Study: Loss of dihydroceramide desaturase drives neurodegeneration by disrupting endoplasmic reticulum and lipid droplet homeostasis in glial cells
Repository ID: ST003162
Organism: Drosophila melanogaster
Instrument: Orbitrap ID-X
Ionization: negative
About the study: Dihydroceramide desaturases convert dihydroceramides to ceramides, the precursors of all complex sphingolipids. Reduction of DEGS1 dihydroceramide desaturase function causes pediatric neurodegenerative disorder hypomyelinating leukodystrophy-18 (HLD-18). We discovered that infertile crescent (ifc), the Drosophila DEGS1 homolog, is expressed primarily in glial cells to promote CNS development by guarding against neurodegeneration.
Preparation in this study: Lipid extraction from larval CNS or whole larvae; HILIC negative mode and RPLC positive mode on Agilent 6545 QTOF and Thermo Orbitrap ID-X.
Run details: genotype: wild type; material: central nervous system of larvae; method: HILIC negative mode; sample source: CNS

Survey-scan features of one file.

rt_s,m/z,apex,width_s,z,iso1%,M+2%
797,162.067,2.0e3,62,-,-,-
799,255.229,7.9e3,110,-,-,-
799,142.051,5.3e3,78,-,-,-
799,130.041,4.6e3,81,-,-,-
799,102.020,4.4e3,25,-,-,-
799,100.040,4.1e3,29,-,-,-
799,78.958,4.0e3,21,-,-,-
799,110.025,3.2e3,19,-,-,-
799,136.051,3.0e3,8,-,-,-
799,150.989,2.8e3,31,-,-,-
799,107.050,2.6e3,48,-,-,-
799,150.056,2.3e3,44,-,-,-
799,125.024,2.1e3,35,-,-,-
799,135.056,1.9e3,13,-,-,-
801,91.030,2.0e4,37,-,-,-
801,99.019,8.7e3,37,-,-,-
801,99.926,6.9e3,8,-,-,-
801,116.927,6.2e3,8,-,-,-
801,157.123,5.2e3,15,-,-,-
801,116.025,4.5e3,56,-,-,-
801,103.015,2.8e3,13,-,-,-
801,162.982,2.8e3,27,-,-,-
801,165.030,2.3e3,31,-,-,-
801,153.030,1.9e3,17,-,-,-
801,245.879,1.8e3,17,-,-,-
803,116.959,2.8e3,27,-,-,-
803,88.988,2.8e3,17,-,-,-
803,199.170,2.1e3,15,-,-,-
806,127.051,3.4e3,27,-,-,-
806,129.056,3.0e3,25,-,-,-
806,175.960,2.3e3,8,-,-,-
806,115.051,2.2e3,23,-,-,-
806,127.015,2.2e3,8,-,-,-
806,143.108,2.1e3,31,-,-,-
808,99.926,8.4e3,8,-,-,-
808,138.031,5.2e3,27,-,-,-
808,173.495,4.5e3,23,-,-,-
808,111.056,4.0e3,23,-,-,-
808,120.057,3.2e3,19,-,-,-
808,135.945,2.9e3,46,-,-,-
